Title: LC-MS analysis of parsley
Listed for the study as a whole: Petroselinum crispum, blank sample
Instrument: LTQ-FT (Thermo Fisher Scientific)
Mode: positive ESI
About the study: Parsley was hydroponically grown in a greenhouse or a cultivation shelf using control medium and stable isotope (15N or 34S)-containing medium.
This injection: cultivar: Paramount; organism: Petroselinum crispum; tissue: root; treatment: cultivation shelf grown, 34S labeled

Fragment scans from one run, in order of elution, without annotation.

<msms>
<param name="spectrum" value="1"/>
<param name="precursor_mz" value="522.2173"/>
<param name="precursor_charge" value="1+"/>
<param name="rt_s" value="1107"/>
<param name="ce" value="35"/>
<moz>165.111 182.019 183.128 184.027 353.247 395.203</moz>
<intensity>0.118 1.000 0.194 0.022 0.023 0.054</intensity>
</msms>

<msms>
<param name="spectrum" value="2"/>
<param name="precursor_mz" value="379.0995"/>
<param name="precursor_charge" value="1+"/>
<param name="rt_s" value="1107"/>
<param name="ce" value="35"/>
<moz>134.112 181.134 205.023 231.154 247.154 264.883 273.013 273.823 274.924 275.830 277.058 287.087 288.063 289.021 305.192 314.658 316.890 318.846 321.271 331.069 332.051 333.288 334.039 335.166 337.280 350.293 360.291 361.179</moz>
<intensity>0.062 0.125 0.049 0.082 0.785 0.164 0.086 0.168 0.118 0.086 0.055 0.113 0.049 0.095 0.142 0.114 0.062 0.094 0.051 0.145 0.095 0.157 0.062 0.130 0.084 0.102 0.140 1.000</intensity>
</msms>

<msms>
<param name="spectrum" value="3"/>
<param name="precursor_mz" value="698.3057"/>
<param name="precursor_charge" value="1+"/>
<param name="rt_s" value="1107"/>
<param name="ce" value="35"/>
<moz>415.472 517.318 566.092</moz>
<intensity>0.742 1.000 0.423</intensity>
</msms>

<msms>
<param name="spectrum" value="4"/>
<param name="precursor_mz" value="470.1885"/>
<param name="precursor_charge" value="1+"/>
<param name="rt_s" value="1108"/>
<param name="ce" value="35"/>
<moz>162.995 203.761 240.169 247.891 261.257 261.926 266.111 267.164 289.278 291.856 294.906 321.072 323.131 337.907 340.851 378.382 379.288 380.367 384.039 423.327 424.312 451.396 452.047 460.983</moz>
<intensity>0.117 0.137 0.092 0.103 0.197 0.438 0.281 0.142 0.111 0.101 1.000 0.063 0.162 0.716 0.626 0.137 0.131 0.072 0.261 0.097 0.650 0.137 0.136 0.442</intensity>
</msms>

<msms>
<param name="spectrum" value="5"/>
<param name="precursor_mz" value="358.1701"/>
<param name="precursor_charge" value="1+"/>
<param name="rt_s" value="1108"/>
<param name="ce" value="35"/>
<moz>115.010 126.969 144.939 162.995 180.009 198.057 210.235 226.980 258.272 259.026 259.923 260.981 271.266 288.907 294.216 294.933 295.956 297.106 300.141 305.842 306.819 315.355 316.164 324.321 325.010 337.042 342.266 342.995</moz>
<intensity>0.029 0.066 0.049 0.064 0.056 0.093 0.027 0.024 0.057 0.095 0.052 0.030 0.112 0.196 0.254 0.112 0.146 0.125 0.024 0.029 0.149 0.036 0.051 0.408 0.998 0.045 0.282 1.000</intensity>
</msms>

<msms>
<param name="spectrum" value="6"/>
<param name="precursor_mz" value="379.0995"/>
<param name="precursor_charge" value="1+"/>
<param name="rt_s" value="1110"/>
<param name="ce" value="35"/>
<moz>112.154 165.023 180.922 182.189 204.086 216.149 217.079 227.078 234.191 247.157 248.920 258.920 270.948 288.803 290.294 291.160 323.083 324.792 331.268 332.754 341.229 343.162 346.923 350.884 359.213 360.171 361.165 362.206</moz>
<intensity>0.035 0.024 0.253 0.032 0.037 0.040 0.030 0.047 0.025 1.000 0.070 0.035 0.054 0.090 0.043 0.058 0.035 0.027 0.139 0.239 0.049 0.105 0.041 0.026 0.054 0.117 0.324 0.068</intensity>
</msms>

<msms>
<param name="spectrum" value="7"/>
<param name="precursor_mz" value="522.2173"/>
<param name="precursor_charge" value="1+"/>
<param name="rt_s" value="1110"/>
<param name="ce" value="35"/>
<moz>165.022 166.023 182.046 183.036 184.021 395.176</moz>
<intensity>0.153 0.026 1.000 0.234 0.022 0.044</intensity>
</msms>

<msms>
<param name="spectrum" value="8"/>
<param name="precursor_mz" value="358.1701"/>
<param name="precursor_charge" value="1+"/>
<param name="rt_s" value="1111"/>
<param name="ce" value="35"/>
<moz>114.981 127.044 145.006 162.937 179.887 198.093 209.896 250.301 256.015 258.821 260.788 271.081 272.029 276.788 289.001 294.276 295.761 297.059 299.928 306.745 315.161 316.394 324.201 325.001 337.360 340.990 342.191 342.921</moz>
<intensity>0.040 0.060 0.071 0.060 0.096 0.071 0.022 0.047 0.034 0.094 0.037 0.105 0.030 0.088 0.256 0.214 0.308 0.094 0.031 0.191 0.026 0.046 0.219 1.000 0.042 0.111 0.356 0.649</intensity>
</msms>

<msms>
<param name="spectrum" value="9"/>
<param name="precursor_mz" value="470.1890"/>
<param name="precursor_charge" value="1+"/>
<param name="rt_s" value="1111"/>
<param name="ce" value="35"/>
<moz>181.865 209.105 249.100 259.101 259.714 261.913 266.255 270.763 277.138 295.267 302.098 304.238 333.972 338.046 339.795 361.434 363.211 371.374 378.380 379.465 382.068 421.766 434.300 439.384 440.357 441.520 451.479 452.425</moz>
<intensity>0.102 0.206 0.109 0.114 0.078 0.694 0.128 0.061 0.066 0.265 0.131 0.112 0.172 1.000 0.061 0.107 0.055 0.055 0.083 0.117 0.180 0.140 0.219 0.319 0.094 0.211 0.176 0.088</intensity>
</msms>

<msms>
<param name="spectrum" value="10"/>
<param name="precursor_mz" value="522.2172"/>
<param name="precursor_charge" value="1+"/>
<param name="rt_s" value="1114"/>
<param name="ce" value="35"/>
<moz>165.052 182.000 314.108</moz>
<intensity>0.166 1.000 0.034</intensity>
</msms>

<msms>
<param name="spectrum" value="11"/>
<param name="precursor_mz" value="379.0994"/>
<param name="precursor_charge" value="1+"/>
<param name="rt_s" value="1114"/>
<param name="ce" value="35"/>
<moz>180.961 182.059 205.008 221.021 241.094 244.904 247.120 250.153 277.209 291.224 297.254 297.935 300.068 305.255 308.368 313.217 314.371 317.302 318.788 321.107 330.909 332.305 333.076 334.124 338.253 360.235 361.306 363.347</moz>
<intensity>0.260 0.063 0.050 0.075 0.071 0.100 1.000 0.062 0.090 0.073 0.050 0.107 0.058 0.127 0.082 0.113 0.138 0.376 0.048 0.148 0.193 0.129 0.107 0.126 0.120 0.173 0.874 0.118</intensity>
</msms>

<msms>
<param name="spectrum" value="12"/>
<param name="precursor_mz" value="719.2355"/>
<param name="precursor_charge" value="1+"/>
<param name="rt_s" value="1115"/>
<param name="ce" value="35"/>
<moz>319.306 462.961 491.184 556.409 585.439 587.124 589.062 628.915 696.385 701.624</moz>
<intensity>0.398 0.492 0.625 0.466 0.312 0.250 0.335 1.000 0.183 0.168</intensity>
</msms>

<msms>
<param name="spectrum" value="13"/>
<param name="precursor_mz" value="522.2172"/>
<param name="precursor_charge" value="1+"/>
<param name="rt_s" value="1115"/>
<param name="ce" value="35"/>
<moz>165.025 166.198 182.018 183.121 184.133 353.171 395.265</moz>
<intensity>0.161 0.025 1.000 0.189 0.021 0.038 0.051</intensity>
</msms>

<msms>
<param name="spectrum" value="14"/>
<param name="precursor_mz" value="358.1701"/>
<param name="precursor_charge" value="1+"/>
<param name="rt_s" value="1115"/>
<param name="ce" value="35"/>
<moz>127.079 145.023 163.106 180.032 198.058 256.200 258.800 259.913 260.896 271.225 272.162 289.006 293.137 294.323 295.287 296.008 296.963 306.284 306.911 314.215 316.313 324.243 324.904 337.140 340.884 341.855 342.851</moz>
<intensity>0.057 0.035 0.063 0.046 0.091 0.034 0.078 0.037 0.043 0.101 0.026 0.192 0.028 0.265 0.064 0.135 0.100 0.032 0.094 0.036 0.031 0.239 0.916 0.043 0.075 0.160 1.000</intensity>
</msms>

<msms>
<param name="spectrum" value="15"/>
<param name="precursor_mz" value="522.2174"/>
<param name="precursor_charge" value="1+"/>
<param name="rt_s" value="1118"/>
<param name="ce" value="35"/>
<moz>165.046 181.986 314.162</moz>
<intensity>0.157 1.000 0.039</intensity>
</msms>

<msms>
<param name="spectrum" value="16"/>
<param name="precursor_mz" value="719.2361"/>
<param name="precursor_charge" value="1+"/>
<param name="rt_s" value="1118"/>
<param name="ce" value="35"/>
<moz>244.965 411.318 590.238</moz>
<intensity>0.649 0.501 1.000</intensity>
</msms>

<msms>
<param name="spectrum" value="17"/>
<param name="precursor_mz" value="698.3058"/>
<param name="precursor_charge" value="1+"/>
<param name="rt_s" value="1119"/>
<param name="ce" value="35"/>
<moz>242.797 360.246 507.000 530.001 534.982 585.269 610.604</moz>
<intensity>0.338 0.921 0.136 0.771 0.447 0.377 1.000</intensity>
</msms>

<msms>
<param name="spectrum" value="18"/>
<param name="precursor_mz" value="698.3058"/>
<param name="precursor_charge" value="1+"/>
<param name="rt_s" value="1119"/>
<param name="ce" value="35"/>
<moz>509.141 537.152 539.356 562.904 603.533 638.913</moz>
<intensity>0.223 0.197 0.208 1.000 0.388 0.319</intensity>
</msms>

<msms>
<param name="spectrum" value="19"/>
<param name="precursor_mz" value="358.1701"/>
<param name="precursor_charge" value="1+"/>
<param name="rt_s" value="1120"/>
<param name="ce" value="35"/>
<moz>114.998 115.971 145.023 149.925 163.006 164.034 208.852 209.877 222.847 227.067 241.889 259.972 269.218 277.860 286.184 292.067 293.989 294.955 296.000 313.041 341.293 341.998</moz>
<intensity>0.041 0.070 0.027 0.020 0.039 0.025 0.115 0.082 0.029 0.030 0.026 0.256 0.033 0.025 0.029 0.024 0.136 1.000 0.943 0.074 0.500 0.194</intensity>
</msms>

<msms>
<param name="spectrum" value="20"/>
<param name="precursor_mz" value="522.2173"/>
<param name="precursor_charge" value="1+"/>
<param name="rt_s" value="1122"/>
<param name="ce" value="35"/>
<moz>165.031 182.094 314.192</moz>
<intensity>0.163 1.000 0.027</intensity>
</msms>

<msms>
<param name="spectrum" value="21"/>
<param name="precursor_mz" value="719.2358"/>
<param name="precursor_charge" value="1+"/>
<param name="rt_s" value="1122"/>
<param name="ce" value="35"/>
<moz>216.969 395.182 584.858 587.212 600.013 674.948 699.439</moz>
<intensity>0.156 1.000 0.220 0.357 0.260 0.130 0.594</intensity>
</msms>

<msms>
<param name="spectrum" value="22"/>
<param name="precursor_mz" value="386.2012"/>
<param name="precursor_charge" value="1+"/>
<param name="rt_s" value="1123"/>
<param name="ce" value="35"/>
<moz>115.067 163.193 181.977 192.781 209.034 223.151 241.237 242.182 253.863 258.322 258.965 276.721 294.961 308.013 314.241 320.257 323.057 340.236 344.939 350.225 355.378 366.093 368.006</moz>
<intensity>0.361 0.100 0.061 0.086 0.123 0.105 0.069 0.058 0.038 0.227 0.104 0.186 1.000 0.215 0.079 0.254 0.064 0.617 0.127 0.185 0.072 0.654 0.886</intensity>
</msms>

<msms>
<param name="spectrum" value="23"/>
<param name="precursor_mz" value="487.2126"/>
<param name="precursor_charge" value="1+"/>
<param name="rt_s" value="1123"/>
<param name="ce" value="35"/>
<moz>147.093 167.156 269.235 306.303 336.813 353.251 363.971 364.999 384.204 395.934 397.135 433.461 443.191 468.908 469.512</moz>
<intensity>1.000 0.031 0.048 0.020 0.084 0.048 0.030 0.137 0.022 0.109 0.241 0.043 0.052 0.191 0.028</intensity>
</msms>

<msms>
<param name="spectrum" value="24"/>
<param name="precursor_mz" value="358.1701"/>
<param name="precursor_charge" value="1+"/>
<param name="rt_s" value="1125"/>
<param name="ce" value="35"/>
<moz>114.909 150.036 162.971 178.866 208.930 226.059 240.972 257.964 258.827 294.344 295.074 340.734</moz>
<intensity>0.096 0.026 0.023 0.027 0.120 0.043 0.031 0.089 0.387 0.192 1.000 0.525</intensity>
</msms>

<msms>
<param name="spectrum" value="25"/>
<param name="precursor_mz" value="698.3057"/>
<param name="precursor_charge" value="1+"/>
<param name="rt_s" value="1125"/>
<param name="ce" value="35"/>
<moz>360.322 379.458 418.228 530.339 572.008 594.883 656.536</moz>
<intensity>0.219 0.083 0.169 1.000 0.074 0.208 0.108</intensity>
</msms>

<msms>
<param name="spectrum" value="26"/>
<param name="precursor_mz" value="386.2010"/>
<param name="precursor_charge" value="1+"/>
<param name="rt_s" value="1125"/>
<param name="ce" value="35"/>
<moz>115.110 127.050 149.134 178.226 193.124 209.140 240.200 257.835 259.112 277.161 286.961 294.893 297.912 315.136 324.297 325.160 333.262 340.725 341.681 343.260 344.936 352.055 358.096 365.989 368.067 369.307</moz>
<intensity>0.053 0.066 0.050 0.383 0.043 0.312 0.074 0.215 0.284 0.078 0.164 1.000 0.093 0.054 0.347 0.192 0.069 0.280 0.073 0.057 0.116 0.054 0.131 0.142 0.188 0.208</intensity>
</msms>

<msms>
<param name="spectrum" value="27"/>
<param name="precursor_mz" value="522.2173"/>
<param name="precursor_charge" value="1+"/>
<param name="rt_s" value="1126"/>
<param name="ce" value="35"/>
<moz>165.020 166.066 182.001 183.081 308.163 314.208 315.165 353.273 361.077 393.323 394.079 477.461</moz>
<intensity>0.143 0.072 1.000 0.526 0.035 0.025 0.023 0.098 0.026 0.033 0.053 0.024</intensity>
</msms>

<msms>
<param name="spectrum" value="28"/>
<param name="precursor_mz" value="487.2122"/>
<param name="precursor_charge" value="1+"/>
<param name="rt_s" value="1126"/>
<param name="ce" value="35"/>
<moz>144.954 146.985 245.256 277.085 279.182 307.029 311.118 312.687 325.220 355.411 360.214 365.093 372.345 396.896 398.841 413.097 414.913 439.695 442.988 466.914 468.473 469.414</moz>
<intensity>0.041 1.000 0.106 0.051 0.037 0.067 0.042 0.035 0.074 0.032 0.029 0.083 0.080 0.521 0.247 0.035 0.149 0.152 0.201 0.030 0.281 0.194</intensity>
</msms>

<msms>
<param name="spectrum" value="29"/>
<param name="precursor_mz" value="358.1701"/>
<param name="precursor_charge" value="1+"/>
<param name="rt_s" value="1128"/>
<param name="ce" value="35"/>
<moz>115.009 150.063 162.924 179.010 208.833 226.036 241.015 257.729 258.851 294.850 339.164 339.836 340.790</moz>
<intensity>0.060 0.026 0.022 0.023 0.120 0.025 0.022 0.031 0.313 1.000 0.020 0.038 0.438</intensity>
</msms>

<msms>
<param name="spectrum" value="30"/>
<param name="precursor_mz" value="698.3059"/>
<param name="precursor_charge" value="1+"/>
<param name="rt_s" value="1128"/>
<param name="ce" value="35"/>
<moz>442.290 468.038 490.127 499.910 526.511 536.172 632.958</moz>
<intensity>0.317 1.000 0.665 0.430 0.625 0.411 0.295</intensity>
</msms>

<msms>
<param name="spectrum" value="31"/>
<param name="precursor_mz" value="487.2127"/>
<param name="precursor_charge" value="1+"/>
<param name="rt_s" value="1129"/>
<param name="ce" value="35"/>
<moz>147.046 307.101 312.856 337.019 354.136 358.431 365.237 383.094 395.083 397.012 401.371 441.151 465.389 468.805 470.029</moz>
<intensity>1.000 0.315 0.022 0.035 0.040 0.106 0.110 0.228 0.072 0.311 0.137 0.054 0.040 0.025 0.100</intensity>
</msms>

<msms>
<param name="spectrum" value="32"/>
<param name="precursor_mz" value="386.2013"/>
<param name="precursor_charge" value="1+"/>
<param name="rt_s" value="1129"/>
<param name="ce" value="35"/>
<moz>145.010 178.135 178.821 187.027 189.177 241.006 247.119 255.945 269.937 281.259 284.118 295.242 324.296 330.813 340.357 341.116 341.860 344.818 358.052 368.064 369.048 371.169</moz>
<intensity>0.084 0.123 0.074 0.102 0.084 0.199 0.095 0.253 0.118 0.427 0.074 1.000 0.280 0.074 0.330 0.243 0.063 0.459 0.455 0.932 0.091 0.324</intensity>
</msms>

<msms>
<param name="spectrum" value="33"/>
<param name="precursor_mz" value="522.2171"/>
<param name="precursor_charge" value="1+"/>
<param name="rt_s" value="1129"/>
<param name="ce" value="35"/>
<moz>165.062 166.057 182.011 183.026 314.333 315.199 345.026 352.254 353.219 361.331 393.030 394.176 410.370</moz>
<intensity>0.146 0.078 1.000 0.496 0.042 0.043 0.021 0.098 0.085 0.035 0.023 0.034 0.021</intensity>
</msms>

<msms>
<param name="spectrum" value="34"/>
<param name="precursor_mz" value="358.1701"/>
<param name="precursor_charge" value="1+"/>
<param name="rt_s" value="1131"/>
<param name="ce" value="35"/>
<moz>114.928 150.092 163.015 178.846 208.907 225.984 240.938 257.988 258.889 294.846 339.834 340.858</moz>
<intensity>0.057 0.028 0.025 0.025 0.124 0.024 0.026 0.027 0.327 1.000 0.099 0.376</intensity>
</msms>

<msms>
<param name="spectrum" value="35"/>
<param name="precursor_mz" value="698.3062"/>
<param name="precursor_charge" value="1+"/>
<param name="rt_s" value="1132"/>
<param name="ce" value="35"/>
<moz>488.753 527.099 535.537 609.233 652.261</moz>
<intensity>0.610 0.635 0.407 1.000 0.318</intensity>
</msms>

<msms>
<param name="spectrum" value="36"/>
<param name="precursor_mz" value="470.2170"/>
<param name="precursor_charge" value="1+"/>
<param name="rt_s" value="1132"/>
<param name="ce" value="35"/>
<moz>165.083 170.854 222.229 229.099 241.770 243.247 258.982 262.171 266.092 267.011 294.931 305.957 312.044 323.319 333.021 338.099 340.978 348.961 351.979 364.982 366.331 378.161 379.017 395.446 424.201 442.128 452.176 453.272</moz>
<intensity>0.186 0.113 0.230 0.221 0.090 0.137 0.145 0.345 0.764 0.226 0.305 0.086 0.112 0.322 0.103 0.731 0.321 0.175 0.471 0.321 0.339 0.198 0.170 0.084 1.000 0.175 0.333 0.097</intensity>
</msms>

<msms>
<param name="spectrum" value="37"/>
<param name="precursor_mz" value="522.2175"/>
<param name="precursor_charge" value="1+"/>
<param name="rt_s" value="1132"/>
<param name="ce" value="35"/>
<moz>165.089 166.023 182.059 183.099 201.118 272.272 314.061 345.134 352.291 353.022 393.962 442.031 447.772 505.612</moz>
<intensity>0.173 0.050 1.000 0.716 0.028 0.036 0.055 0.032 0.036 0.068 0.136 0.022 0.022 0.020</intensity>
</msms>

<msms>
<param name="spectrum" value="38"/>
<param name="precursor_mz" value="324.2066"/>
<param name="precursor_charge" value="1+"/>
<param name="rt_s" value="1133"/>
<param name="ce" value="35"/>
<moz>212.174 268.184</moz>
<intensity>0.033 1.000</intensity>
</msms>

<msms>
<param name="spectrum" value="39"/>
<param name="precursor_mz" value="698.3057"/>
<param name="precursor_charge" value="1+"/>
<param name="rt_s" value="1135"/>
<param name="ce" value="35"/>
<moz>219.243 519.969 556.948 566.365 568.955</moz>
<intensity>0.226 0.973 0.372 0.290 1.000</intensity>
</msms>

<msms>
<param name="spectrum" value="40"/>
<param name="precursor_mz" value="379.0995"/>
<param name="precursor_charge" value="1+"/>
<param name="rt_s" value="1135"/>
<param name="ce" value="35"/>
<moz>111.969 128.152 181.212 234.072 236.998 241.005 247.094 255.055 266.307 272.252 275.044 276.945 289.075 293.089 296.987 304.021 309.161 311.979 313.788 320.781 331.308 333.369 343.126 349.218 351.316 360.266 361.218 364.200</moz>
<intensity>0.034 0.037 0.078 0.070 0.046 0.039 1.000 0.037 0.042 0.085 0.081 0.059 0.097 0.056 0.070 0.068 0.055 0.059 0.115 0.027 0.180 0.067 0.035 0.142 0.052 0.078 0.539 0.049</intensity>
</msms>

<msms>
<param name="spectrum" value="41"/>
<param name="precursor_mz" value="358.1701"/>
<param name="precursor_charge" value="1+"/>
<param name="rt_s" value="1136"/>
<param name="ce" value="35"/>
<moz>115.036 127.070 144.881 162.924 179.983 198.116 209.911 258.326 258.938 271.196 276.330 289.033 294.169 294.989 296.004 297.063 306.971 316.202 323.166 324.285 324.995 337.257 340.671 341.410 342.014 342.817</moz>
<intensity>0.029 0.040 0.061 0.049 0.080 0.065 0.032 0.022 0.055 0.095 0.041 0.173 0.213 0.120 0.166 0.083 0.104 0.026 0.040 0.272 1.000 0.045 0.068 0.140 0.209 0.905</intensity>
</msms>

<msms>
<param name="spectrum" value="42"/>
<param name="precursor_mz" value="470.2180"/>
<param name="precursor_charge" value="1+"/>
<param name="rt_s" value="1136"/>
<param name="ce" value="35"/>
<moz>182.036 220.758 244.003 258.067 259.036 261.973 266.141 267.047 288.346 290.014 291.861 294.994 308.210 337.205 338.135 357.003 366.310 372.092 377.944 398.433 406.391 423.950 442.057 452.159</moz>
<intensity>0.233 0.133 0.110 0.399 0.125 0.117 1.000 0.099 0.132 0.124 0.417 0.811 0.646 0.582 0.259 0.133 0.141 0.110 0.170 0.086 0.326 0.674 0.149 0.875</intensity>
</msms>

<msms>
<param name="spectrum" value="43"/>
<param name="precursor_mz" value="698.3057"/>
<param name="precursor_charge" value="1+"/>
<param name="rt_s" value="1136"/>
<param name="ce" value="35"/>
<moz>437.106 564.872 570.307 652.992</moz>
<intensity>0.753 1.000 0.633 0.721</intensity>
</msms>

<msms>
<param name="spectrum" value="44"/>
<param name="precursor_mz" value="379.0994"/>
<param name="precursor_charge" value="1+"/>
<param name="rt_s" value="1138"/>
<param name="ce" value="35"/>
<moz>129.163 140.949 152.982 202.205 204.111 216.023 217.128 247.084 248.742 264.797 271.925 288.939 291.229 302.791 304.019 305.286 307.123 313.722 317.079 318.885 321.162 331.115 333.142 335.267 349.425 355.023 360.363 361.100</moz>
<intensity>0.123 0.095 0.045 0.068 0.137 0.032 0.115 1.000 0.033 0.067 0.075 0.038 0.098 0.045 0.055 0.147 0.164 0.155 0.152 0.040 0.332 0.094 0.330 0.045 0.078 0.368 0.344 0.698</intensity>
</msms>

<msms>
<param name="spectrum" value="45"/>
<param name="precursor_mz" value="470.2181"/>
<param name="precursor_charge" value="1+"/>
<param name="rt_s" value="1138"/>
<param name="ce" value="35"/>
<moz>243.272 248.183 254.292 259.090 261.833 266.304 267.015 282.938 290.029 321.132 338.081 340.121 343.701 372.117 380.170 395.258 424.200 426.057 452.204</moz>
<intensity>0.186 1.000 0.161 0.350 0.831 0.223 0.155 0.156 0.218 0.101 0.667 0.286 0.263 0.101 0.286 0.094 0.564 0.478 0.368</intensity>
</msms>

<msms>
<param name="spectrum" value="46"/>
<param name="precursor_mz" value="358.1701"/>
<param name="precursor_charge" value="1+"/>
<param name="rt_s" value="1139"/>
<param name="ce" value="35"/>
<moz>127.093 144.967 163.001 180.032 198.119 208.832 256.184 258.824 259.838 271.166 289.007 294.276 295.790 297.006 307.279 315.376 324.139 324.930 337.211 339.736 341.156 341.993 342.870</moz>
<intensity>0.051 0.049 0.061 0.059 0.048 0.024 0.026 0.077 0.039 0.057 0.192 0.244 0.133 0.117 0.026 0.031 0.169 1.000 0.021 0.023 0.063 0.134 0.669</intensity>
</msms>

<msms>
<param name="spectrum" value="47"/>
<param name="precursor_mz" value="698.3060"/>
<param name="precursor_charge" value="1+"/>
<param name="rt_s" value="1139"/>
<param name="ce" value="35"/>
<moz>532.201 571.103 607.140 651.246 653.536 681.221</moz>
<intensity>0.317 0.616 0.343 0.502 0.817 1.000</intensity>
</msms>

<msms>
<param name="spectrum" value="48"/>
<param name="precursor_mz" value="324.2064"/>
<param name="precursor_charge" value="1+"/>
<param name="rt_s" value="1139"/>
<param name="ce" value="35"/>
<moz>212.133 268.162</moz>
<intensity>0.033 1.000</intensity>
</msms>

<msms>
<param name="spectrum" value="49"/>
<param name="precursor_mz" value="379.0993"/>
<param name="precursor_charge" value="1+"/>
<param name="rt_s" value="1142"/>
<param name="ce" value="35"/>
<moz>130.133 180.978 203.216 205.169 215.036 242.928 244.845 247.068 252.073 257.258 271.023 275.124 277.314 288.998 301.221 301.955 312.003 314.142 316.898 318.288 320.988 323.281 332.306 335.314 343.387 351.132 361.173 369.853</moz>
<intensity>0.073 0.089 0.094 0.094 0.046 0.065 0.124 1.000 0.136 0.044 0.030 0.194 0.093 0.057 0.035 0.043 0.065 0.094 0.039 0.070 0.039 0.091 0.037 0.047 0.282 0.079 0.437 0.270</intensity>
</msms>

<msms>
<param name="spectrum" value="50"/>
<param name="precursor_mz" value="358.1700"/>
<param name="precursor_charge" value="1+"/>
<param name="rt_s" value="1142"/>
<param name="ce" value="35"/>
<moz>114.912 127.011 144.972 162.969 180.020 198.103 205.135 258.807 259.866 260.945 271.206 276.821 288.870 294.269 295.135 296.000 296.967 306.736 324.316 325.030 341.843 342.826</moz>
<intensity>0.027 0.032 0.047 0.064 0.048 0.067 0.026 0.090 0.038 0.022 0.106 0.051 0.194 0.321 0.062 0.117 0.087 0.136 0.289 1.000 0.137 0.773</intensity>
</msms>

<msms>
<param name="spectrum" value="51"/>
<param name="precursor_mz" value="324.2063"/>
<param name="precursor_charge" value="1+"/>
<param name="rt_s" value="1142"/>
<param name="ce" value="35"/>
<moz>212.199 268.178</moz>
<intensity>0.026 1.000</intensity>
</msms>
